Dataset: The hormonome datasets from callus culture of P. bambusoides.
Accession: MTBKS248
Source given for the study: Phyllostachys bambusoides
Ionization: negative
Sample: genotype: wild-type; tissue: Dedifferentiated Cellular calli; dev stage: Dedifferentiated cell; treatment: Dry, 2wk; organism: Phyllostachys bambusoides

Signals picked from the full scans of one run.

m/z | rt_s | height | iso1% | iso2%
263.104 | 859 | 9.7e3 | - | -
269.130 | 864 | 1.6e3 | - | -
263.006 | 865 | 3.5e4 | - | -
269.059 | 866 | 1.3e3 | - | -
269.067 | 867 | 2.1e3 | - | -
268.999 | 867 | 2.1e3 | - | -
214.063 | 874 | 1.5e3 | - | -
214.003 | 875 | 1.5e3 | - | -
209.101 | 875 | 1.0e3 | - | -
214.117 | 876 | 4.3e4 | - | -
208.985 | 877 | 1.4e3 | - | -
214.072 | 878 | 1.6e3 | - | -
214.080 | 880 | 1.8e3 | - | -
209.057 | 880 | 1.7e3 | - | -
209.013 | 881 | 1.3e3 | - | -
214.145 | 881 | 6.0e5 | - | -
214.051 | 884 | 1.1e3 | - | -
214.080 | 884 | 8.7e2 | - | -
209.067 | 886 | 1.2e4 | - | -
214.063 | 889 | 1.1e3 | - | -
214.088 | 890 | 1.0e3 | - | -
214.150 | 891 | 7.5e3 | - | -
209.101 | 893 | 1.5e4 | - | -
214.072 | 894 | 1.3e3 | - | -
214.109 | 895 | 4.6e4 | - | -
214.003 | 897 | 1.2e3 | - | -
214.063 | 901 | 1.1e3 | - | -
209.013 | 901 | 1.1e3 | - | -
214.088 | 901 | 8.9e2 | - | -
214.072 | 902 | 1.0e3 | - | -
209.082 | 905 | 4.4e4 | - | -
214.080 | 906 | 1.2e3 | - | -
214.160 | 909 | 1.4e4 | - | -
214.149 | 910 | 2.7e6 | - | -
209.020 | 913 | 1.0e3 | - | -
208.985 | 916 | 1.7e3 | - | -
209.100 | 917 | 6.7e2 | - | -
214.081 | 919 | 1.1e3 | - | -
214.003 | 919 | 1.8e3 | - | -
214.072 | 920 | 1.1e3 | - | -
214.051 | 921 | 8.2e2 | - | -
214.063 | 922 | 1.3e3 | - | -
209.155 | 922 | 1.3e3 | - | -
209.020 | 925 | 9.6e2 | - | -
214.091 | 925 | 3.3e3 | - | -
208.985 | 926 | 1.4e3 | - | -
214.036 | 926 | 8.1e2 | - | -
214.063 | 926 | 1.0e3 | - | -
214.051 | 927 | 6.4e2 | - | -
209.155 | 929 | 1.2e3 | - | -
214.072 | 930 | 1.1e3 | - | -
214.003 | 932 | 2.1e3 | - | -
214.088 | 932 | 1.3e3 | - | -
208.985 | 934 | 1.6e3 | - | -
214.072 | 935 | 1.1e3 | - | -
209.155 | 939 | 1.1e3 | - | -
214.036 | 942 | 9.1e2 | - | -
213.952 | 943 | 9.7e2 | - | -
209.155 | 944 | 9.4e2 | - | -
214.072 | 944 | 1.2e3 | - | -
208.985 | 947 | 1.5e3 | - | -
214.072 | 950 | 1.5e3 | - | -
209.155 | 950 | 1.0e3 | - | -
214.036 | 950 | 1.2e3 | - | -
214.063 | 951 | 1.6e3 | - | -
208.984 | 951 | 1.3e3 | - | -
214.109 | 953 | 2.6e3 | - | -
214.063 | 954 | 1.4e3 | - | -
214.080 | 954 | 9.3e2 | - | -
209.101 | 955 | 4.5e4 | - | -
214.003 | 957 | 2.1e3 | - | -
209.118 | 958 | 2.3e4 | - | -
214.182 | 958 | 1.2e3 | - | -
214.072 | 960 | 1.2e3 | - | -
209.155 | 962 | 7.7e2 | - | -
209.057 | 965 | 1.8e3 | - | -
214.072 | 966 | 1.3e3 | - | -
209.101 | 967 | 8.8e4 | - | -
209.082 | 967 | 5.4e5 | - | -
213.952 | 969 | 9.3e2 | - | -
214.072 | 972 | 1.4e3 | - | -
214.063 | 972 | 1.3e3 | - | -
209.013 | 973 | 1.4e3 | - | -
209.155 | 974 | 1.2e3 | - | -
209.155 | 979 | 1.2e3 | - | -
208.940 | 981 | 3.8e3 | - | -
209.155 | 983 | 1.2e3 | - | -
214.072 | 984 | 1.5e3 | - | -
209.021 | 984 | 8.9e2 | - | -
209.009 | 986 | 3.6e3 | - | -
214.080 | 987 | 7.9e2 | - | -
209.094 | 988 | 4.8e3 | - | -
214.145 | 989 | 4.4e4 | - | -
214.063 | 991 | 1.1e3 | - | -
209.013 | 994 | 1.3e3 | - | -
213.952 | 995 | 1.1e3 | - | -
209.155 | 996 | 1.4e3 | - | -
214.080 | 996 | 7.9e2 | - | -
214.072 | 998 | 1.4e3 | - | -
208.936 | 998 | 9.0e2 | - | -
214.063 | 998 | 1.2e3 | - | -
208.985 | 999 | 1.8e3 | - | -
209.057 | 1000 | 2.0e3 | - | -
214.154 | 1002 | 2.0e3 | - | -
209.046 | 1003 | 5.9e3 | - | -
209.013 | 1005 | 1.3e3 | - | -
209.020 | 1005 | 1.0e3 | - | -
214.109 | 1006 | 2.3e3 | - | -
209.101 | 1006 | 1.1e3 | - | -
214.036 | 1007 | 8.1e2 | - | -
214.059 | 1008 | 1.2e3 | - | -
208.936 | 1009 | 1.1e3 | - | -
209.155 | 1011 | 2.0e3 | - | -
208.936 | 1014 | 1.0e3 | - | -
209.005 | 1014 | 6.7e3 | - | -
214.072 | 1016 | 1.0e3 | - | -
214.080 | 1019 | 8.6e2 | - | -
331.213 | 1022 | 3.6e4 | - | -
333.099 | 1023 | 1.9e3 | - | -
333.135 | 1024 | 8.4e3 | - | -
331.131 | 1025 | 1.8e3 | - | -
333.111 | 1025 | 2.0e3 | - | -
333.208 | 1026 | 2.5e3 | - | -
333.183 | 1027 | 1.8e3 | - | -
330.984 | 1027 | 1.8e3 | - | -
331.131 | 1031 | 1.5e3 | - | -
333.120 | 1033 | 3.2e3 | - | -
333.229 | 1033 | 2.0e3 | - | -
333.099 | 1034 | 2.2e3 | - | -
331.119 | 1035 | 1.6e4 | - | -
331.250 | 1035 | 1.6e4 | - | -
333.183 | 1036 | 1.5e3 | - | -
333.147 | 1037 | 1.9e3 | - | -
333.229 | 1040 | 2.8e3 | - | -
333.111 | 1040 | 1.5e3 | - | -
331.132 | 1042 | 1.7e3 | - | -
333.084 | 1044 | 1.5e3 | - | -
333.156 | 1045 | 6.1e3 | - | -
330.984 | 1046 | 1.1e3 | - | -
333.147 | 1046 | 1.5e3 | - | -
333.031 | 1048 | 6.9e3 | - | -
333.245 | 1050 | 1.4e4 | - | -
331.240 | 1050 | 1.8e6 | - | -
333.192 | 1053 | 1.7e4 | - | -
331.141 | 1053 | 1.0e4 | - | -
331.192 | 1054 | 5.5e3 | - | -
331.204 | 1055 | 2.0e3 | - | -
333.182 | 1057 | 1.8e3 | - | -
331.000 | 1057 | 1.3e4 | - | -
333.100 | 1058 | 2.4e3 | - | -
333.229 | 1058 | 1.9e3 | - | -
330.984 | 1059 | 1.6e3 | - | -
333.111 | 1060 | 1.8e3 | - | -
333.245 | 1061 | 7.7e3 | - | -
331.260 | 1061 | 6.0e3 | - | -
331.256 | 1061 | 4.1e3 | - | -
333.229 | 1064 | 2.3e3 | - | -
331.168 | 1064 | 2.9e3 | - | -
330.984 | 1066 | 1.9e3 | - | -
333.147 | 1066 | 1.6e3 | - | -
333.100 | 1066 | 1.4e3 | - | -
331.104 | 1067 | 5.6e3 | - | -
331.121 | 1067 | 4.6e3 | - | -
333.031 | 1069 | 3.0e3 | - | -
331.191 | 1070 | 1.8e3 | - | -
331.192 | 1072 | 1.9e3 | - | -
330.984 | 1073 | 1.6e3 | - | -
331.177 | 1075 | 8.2e4 | - | -
333.120 | 1076 | 2.8e3 | - | -
331.070 | 1078 | 3.0e3 | - | -
333.168 | 1079 | 2.5e6 | - | -
331.095 | 1081 | 3.6e3 | - | -
330.984 | 1083 | 2.2e3 | - | -
331.167 | 1085 | 1.7e3 | - | -
333.120 | 1085 | 4.0e3 | - | -
331.121 | 1085 | 3.8e3 | - | -
333.229 | 1087 | 2.3e3 | - | -
330.984 | 1087 | 1.7e3 | - | -
333.285 | 1088 | 2.5e3 | - | -
331.249 | 1091 | 1.6e4 | - | -
333.147 | 1092 | 2.3e3 | - | -
333.050 | 1095 | 2.1e3 | - | -
333.075 | 1095 | 3.8e3 | - | -
331.177 | 1095 | 5.2e4 | - | -
333.147 | 1096 | 1.7e3 | - | -
333.156 | 1096 | 4.9e3 | - | -
331.118 | 1096 | 6.9e3 | - | -
333.208 | 1097 | 1.5e3 | - | -
333.182 | 1099 | 1.6e3 | - | -
331.156 | 1101 | 1.5e4 | - | -
330.984 | 1103 | 2.2e3 | - | -
333.229 | 1105 | 5.6e3 | - | -
333.120 | 1106 | 3.1e3 | - | -
333.208 | 1107 | 1.3e3 | - | -
331.203 | 1108 | 1.7e3 | - | -
333.182 | 1108 | 1.6e3 | - | -
331.192 | 1108 | 1.4e3 | - | -
322.203 | 1111 | 1.3e4 | - | -
328.185 | 1112 | 8.4e3 | - | -
322.071 | 1112 | 3.4e3 | - | -
